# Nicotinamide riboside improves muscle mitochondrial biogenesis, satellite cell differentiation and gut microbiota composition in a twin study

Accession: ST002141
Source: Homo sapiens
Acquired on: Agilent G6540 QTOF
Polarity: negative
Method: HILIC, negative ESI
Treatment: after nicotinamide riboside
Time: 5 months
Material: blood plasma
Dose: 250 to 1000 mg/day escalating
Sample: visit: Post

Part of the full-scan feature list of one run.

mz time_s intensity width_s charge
274.994 63 1.5e3 5 -
456.998 63 1.5e3 6 -
373.001 63 1.4e3 7 -
230.988 63 1.4e3 13 -
564.997 63 1.3e3 24 -
620.994 63 1.3e3 15 -
649.003 63 1.3e3 26 -
634.998 63 1.3e3 7 -
551.000 63 1.3e3 9 -
338.996 63 1.2e3 41 -
498.998 64 1.5e3 9 -
492.988 64 1.4e3 5 -
450.992 64 1.3e3 18 -
452.992 64 1.3e3 14 -
314.993 65 1.4e3 13 -
115.040 66 4.9e3 3 -
568.362 68 3.5e3 4 1
511.004 69 1.4e3 6 -
524.336 69 1.2e3 4 -
634.334 70 1.3e3 3 -
566.346 70 4.5e3 4 1
564.330 72 5.6e3 4 1
632.318 72 1.5e3 3 -
318.986 72 1.3e3 6 -
540.331 73 1.2e4 4 1
608.318 73 2.4e3 4 -
612.332 74 2.6e3 4 -
613.332 74 1.8e3 2 -
588.330 75 4.1e3 4 1
636.348 76 2.2e3 4 1
226.994 76 1.2e3 12 -
568.362 76 1.7e4 4 1
590.344 76 1.6e3 5 -
1089.710 77 2.3e3 2 1
314.991 77 1.3e3 46 -
566.346 78 2.0e4 4 1
1087.694 78 2.2e3 3 1
634.334 78 2.0e3 4 -
586.316 78 1.4e3 3 -
556.318 78 1.4e3 3 -
423.000 78 1.3e3 18 -
1085.677 79 1.7e3 3 -
564.331 79 2.0e4 4 1
1083.663 79 2.3e3 2 -
632.317 79 1.5e3 3 -
1059.662 81 3.4e3 3 1
318.984 81 1.2e3 7 -
540.331 81 4.7e4 4 1
1035.664 81 7.0e3 3 1
256.988 81 1.2e3 5 -
480.310 82 1.9e3 5 -
1530.997 82 1.6e3 3 1
530.302 83 1.5e3 7 1
608.318 83 3.5e3 7 1
538.314 84 2.4e3 4 1
584.356 86 2.4e3 4 1
396.994 86 1.5e3 38 -
512.299 88 1.8e3 2 -
374.991 88 1.7e3 33 -
426.990 88 1.4e3 21 -
420.997 88 1.3e3 26 -
574.250 90 1.6e3 3 -
576.248 90 1.8e3 3 -
182.825 90 1.2e3 3 -
244.986 92 1.6e3 13 -
324.992 94 1.4e3 9 -
357.056 95 5.1e3 3 1
243.062 95 3.1e3 3 -
333.095 95 2.4e3 3 -
289.069 95 1.8e3 3 -
294.988 95 1.2e3 9 -
89.024 95 1.3e3 4 -
524.277 109 4.5e3 4 1
500.278 111 2.9e3 4 1
432.996 112 1.3e3 28 -
318.985 112 1.3e3 3 -
228.037 112 1.9e3 15 -
185.032 114 1.7e3 17 -
480.311 114 1.2e3 4 -
478.293 116 1.9e3 5 1
226.995 118 1.2e3 18 -
476.278 119 3.9e3 4 1
263.104 119 5.5e3 4 -
376.992 120 1.3e3 12 -
452.278 121 2.1e3 4 1
408.994 122 1.5e3 51 -
268.987 127 1.3e3 18 -
182.032 127 2.2e3 4 -
264.993 127 1.7e3 75 -
400.997 128 1.3e3 38 -
374.990 131 1.4e3 56 -
244.988 136 1.3e3 7 -
318.985 142 1.4e3 29 -
358.996 150 1.4e3 20 -
418.993 150 1.2e3 58 -
209.067 151 7.1e3 4 1
199.038 152 2.0e3 5 -
228.038 158 1.7e3 20 -
342.030 158 1.3e3 13 -
358.994 164 1.5e3 21 -
314.992 166 1.3e3 37 -
276.993 169 1.4e3 44 -
406.993 176 1.3e3 43 -
294.985 178 1.3e3 26 -
376.990 178 1.4e3 23 -
308.998 183 1.3e3 20 -
300.993 183 1.3e3 30 -
358.996 183 1.3e3 11 -
716.688 190 2.3e3 6 -
884.611 190 2.2e3 5 1
718.687 190 1.4e3 5 -
634.727 190 1.4e3 6 -
548.766 191 2.6e3 6 -
632.727 191 2.4e3 6 -
968.572 191 1.7e3 5 1
802.647 191 1.6e3 5 1
1052.532 191 1.5e3 4 1
800.649 191 2.0e3 6 -
298.881 191 1.2e3 7 -
464.805 192 1.9e3 6 -
1306.413 192 1.3e3 4 1
380.844 193 3.0e3 6 -
550.763 193 1.4e3 6 -
1138.493 193 1.4e3 4 -
128.960 193 2.7e4 6 1
296.883 193 5.3e3 6 -
212.921 193 2.2e3 5 -
382.843 193 1.4e3 6 -
118.931 195 2.0e3 2 -
68.996 196 1.6e3 3 -
1002.083 196 1.4e3 5 -
108.902 197 6.9e3 13 -
110.899 197 4.5e3 12 -
1004.081 197 1.7e3 3 -
476.993 202 1.4e3 22 -
332.697 202 1.5e3 14 -
160.842 202 1.2e3 10 -
1006.074 203 1.6e3 6 -
440.997 203 1.5e3 31 -
112.896 203 1.3e3 10 -
955.973 204 1.7e3 14 -
406.996 204 1.3e3 26 -
462.998 204 1.3e3 15 -
258.764 204 1.2e3 13 -
94.925 204 2.0e3 10 -
434.994 204 1.6e3 4 -
334.694 204 1.3e3 12 -
162.839 204 1.2e3 7 -
544.994 204 1.2e3 14 -
432.996 205 1.2e3 10 -
416.998 205 1.5e3 14 -
92.928 206 2.3e3 12 -
132.868 206 1.4e3 12 -
598.999 206 1.3e3 20 -
400.995 207 1.3e3 31 -
423.002 207 1.2e3 14 -
134.865 207 1.6e3 10 -
326.991 208 1.5e3 28 -
294.987 209 1.3e3 14 -
356.998 209 1.3e3 9 -
268.988 213 1.7e3 23 -
540.992 213 1.2e3 26 -
324.993 215 1.4e3 18 -
318.986 216 1.2e3 4 -
491.000 218 1.2e3 6 -
350.992 219 1.5e3 37 -
408.993 220 1.5e3 26 -
458.990 220 1.2e3 31 -
506.993 222 1.3e3 26 -
966.001 223 5.0e3 73 -
294.985 223 1.5e3 27 -
243.062 224 3.3e3 6 -
358.996 224 1.7e3 59 -
218.989 226 1.3e3 35 -
418.994 226 1.3e3 23 -
344.988 230 1.3e3 25 -
374.991 231 1.6e3 70 -
276.994 232 1.5e3 51 -
400.989 232 1.3e3 6 -
426.987 232 1.2e3 9 -
533.001 232 1.2e3 9 -
318.985 233 1.2e3 4 -
244.987 234 1.8e3 28 -
376.989 234 1.5e3 35 -
508.993 234 1.3e3 33 -
264.993 235 1.8e3 59 -
326.990 236 1.4e3 40 -
390.999 238 1.4e3 66 -
336.994 240 1.3e3 20 -
440.997 241 1.5e3 26 -
423.003 241 1.3e3 7 -
230.987 242 1.3e3 5 -
472.998 243 1.4e3 45 -
324.993 244 1.3e3 29 -
382.996 246 1.2e3 20 -
376.989 248 1.3e3 15 -
314.991 248 1.4e3 35 -
350.994 248 1.2e3 19 -
408.997 249 1.6e3 5 -
464.998 249 1.4e3 62 -
432.994 249 1.3e3 6 -
244.985 251 1.5e3 5 -
203.083 253 1.5e3 5 -
162.983 255 1.4e3 26 -
318.988 258 1.3e3 9 -
308.998 259 1.4e3 13 -
244.988 260 1.6e3 23 -
356.995 262 1.4e3 61 -
144.992 263 1.5e3 42 -
194.989 265 1.9e3 12 -
344.984 265 1.5e3 20 -
294.985 266 1.3e3 25 -
128.035 268 3.9e3 4 -
268.987 270 1.3e3 18 -
324.994 270 1.3e3 23 -
376.990 272 1.4e3 31 -
68.996 273 3.6e3 67 -
316.948 276 8.2e3 8 1
112.986 276 4.5e4 7 1
248.961 276 1.2e4 7 1
180.973 276 6.8e3 7 -
384.936 276 6.5e3 9 -
520.910 276 4.9e3 13 -
452.923 277 5.9e3 10 1
656.885 279 3.4e3 14 -
928.835 280 1.8e3 12 1
1064.808 280 1.6e3 10 -
996.822 281 1.7e3 12 -
1132.798 281 1.4e3 10 -
724.872 282 2.7e3 14 -
860.847 282 2.0e3 11 1
588.898 283 4.7e3 16 1
792.860 283 2.1e3 13 -
326.990 291 1.4e3 9 -
256.989 295 1.2e3 4 -
400.995 296 1.5e3 3 -
324.985 296 1.3e3 3 -
167.021 296 1.2e4 4 1
335.050 296 7.5e3 2 1
357.032 296 3.6e3 2 -
302.996 296 1.4e3 6 -
281.011 296 1.3e3 3 -
344.983 300 1.4e3 17 -
248.961 301 4.5e3 10 -
194.989 310 2.0e3 23 -
218.989 313 1.5e3 28 -
473.000 314 1.2e3 28 -
383.122 315 2.3e3 2 -
440.998 315 1.3e3 21 -
316.041 315 1.3e3 2 -
366.109 315 1.7e3 5 -
391.000 315 1.3e3 31 -
358.995 316 1.4e3 31 -
230.987 316 1.3e3 24 -
226.995 316 1.3e3 25 -
244.987 317 2.0e3 33 -
144.992 318 2.4e3 20 -
308.998 318 1.7e3 22 -
226.065 318 1.4e3 12 -
89.024 319 4.8e3 15 -
84.009 319 1.6e3 14 -
293.049 320 2.7e4 18 1
215.033 320 1.5e4 19 1
94.995 320 1.2e3 14 -
179.056 320 2.7e4 15 -
225.062 320 1.4e4 14 -
161.046 320 3.2e3 14 -
61.989 321 1.3e3 15 -
162.983 322 1.8e3 21 -
105.019 322 1.6e3 17 -
275.059 322 1.4e3 14 -
259.001 322 1.4e3 18 -
394.988 322 1.3e3 14 -
112.986 322 4.8e4 20 1
324.992 322 1.7e3 12 -
408.992 322 1.3e3 22 -
341.001 322 1.3e3 13 -
143.035 323 1.3e3 13 -
394.982 323 1.5e3 10 -
276.993 325 1.7e3 29 -
264.073 325 2.3e3 16 -
326.991 325 2.0e3 32 -
268.987 325 1.2e3 24 -
418.996 325 1.2e3 5 -
119.035 326 4.0e3 13 -
113.024 326 2.0e3 14 -
368.994 326 1.3e3 12 -
367.106 326 5.1e3 14 -
180.060 326 2.3e3 15 -
59.014 326 1.7e3 4 -
294.985 326 1.6e3 38 -
124.007 331 7.7e3 2 -
271.005 331 3.2e3 4 -
180.974 337 1.9e3 5 -
248.961 338 3.0e3 9 -
316.949 338 1.3e3 3 -
118.051 356 2.2e3 3 -
374.991 361 1.3e3 19 -
294.986 362 1.3e3 27 -
194.989 364 1.9e3 43 -
170.991 364 1.9e3 4 -
170.990 375 1.3e3 6 -
408.993 375 1.3e3 70 -
145.062 376 2.9e4 3 -
313.114 376 3.9e3 3 -
381.100 376 1.5e3 2 -
213.050 377 2.1e3 4 -
104.036 378 1.8e3 2 -
138.985 383 3.5e3 10 -
712.996 383 2.6e3 12 -
691.011 384 6.7e3 7 -
689.005 384 2.1e3 7 -
1036.016 384 2.0e3 7 -
1037.022 384 3.9e3 6 1
342.001 384 2.1e3 8 -
1059.005 384 1.7e3 10 1
343.996 385 2.7e4 8 1
690.005 385 2.9e3 7 -
231.932 386 3.1e3 29 -
1035.015 386 1.5e3 9 -
692.014 387 2.0e3 6 -
366.988 389 1.6e3 20 -
254.984 390 1.7e3 4 -
356.994 397 1.3e3 33 -
326.990 400 1.2e3 19 -
244.988 401 1.3e3 9 -
264.992 403 1.4e3 18 -
244.987 410 1.3e3 26 -
154.062 417 4.8e3 4 -
264.993 425 1.3e3 40 -
173.104 426 2.1e3 3 -
308.999 431 1.3e3 28 -
352.997 451 1.3e3 3 -
158.979 453 1.8e3 5 -
272.959 453 1.4e3 4 -
347.002 460 2.0e3 4 1
194.928 475 2.5e4 3 1
96.960 475 8.7e3 3 -
216.910 475 2.3e3 4 -
336.859 476 1.3e3 4 -
174.956 487 3.9e3 6 -
304.914 487 3.3e3 4 -
538.829 487 1.4e3 5 -
434.872 487 2.0e3 6 -
264.992 500 1.4e3 9 -
326.990 520 1.3e3 67 -
264.992 549 1.4e3 35 -
308.999 558 1.3e3 13 -
294.985 567 1.4e3 6 -
276.993 571 1.3e3 4 -
326.991 609 1.3e3 26 -
294.985 625 1.2e3 41 -
244.987 639 1.9e3 35 -
102.976 641 1.5e3 29 -
944.941 642 1.6e3 6 -
994.939 645 1.7e3 7 -
318.985 654 1.5e3 6 -
314.991 654 1.4e3 13 -
555.004 655 1.2e3 6 -
326.993 656 1.4e3 6 -
340.997 658 1.2e3 8 -
578.997 659 1.4e3 43 -
394.983 660 1.7e3 31 -
548.998 660 1.3e3 28 -
391.000 661 1.5e3 16 -
280.985 661 1.2e3 17 -
244.987 662 2.5e3 34 -
506.992 662 1.3e3 12 -
318.985 662 1.2e3 6 -
505.001 663 1.2e3 20 -
230.988 664 1.7e3 17 -
306.997 664 1.4e3 16 -
344.985 664 2.1e3 15 -
368.995 664 1.4e3 6 -
563.002 664 1.2e3 21 -
542.993 664 1.2e3 9 -
458.993 665 1.4e3 17 -
356.995 666 1.3e3 26 -
530.999 666 1.2e3 20 -
326.991 666 2.0e3 26 -
368.989 666 1.3e3 28 -
358.996 667 1.6e3 24 -
522.996 667 1.3e3 60 -
416.992 667 1.3e3 10 -
452.996 667 1.2e3 20 -
228.992 669 1.3e3 25 -
538.994 669 1.3e3 21 -
594.991 669 1.3e3 46 -
436.998 669 1.2e3 10 -
344.982 670 1.9e3 8 -
396.994 670 1.3e3 21 -
567.000 670 1.2e3 20 -
597.001 670 1.6e3 10 -
458.991 672 1.4e3 3 -
500.994 672 1.2e3 24 -
494.987 672 1.5e3 7 -
388.998 672 1.3e3 14 -
350.992 673 1.6e3 38 -
434.995 673 1.3e3 28 -
438.999 673 1.2e3 12 -
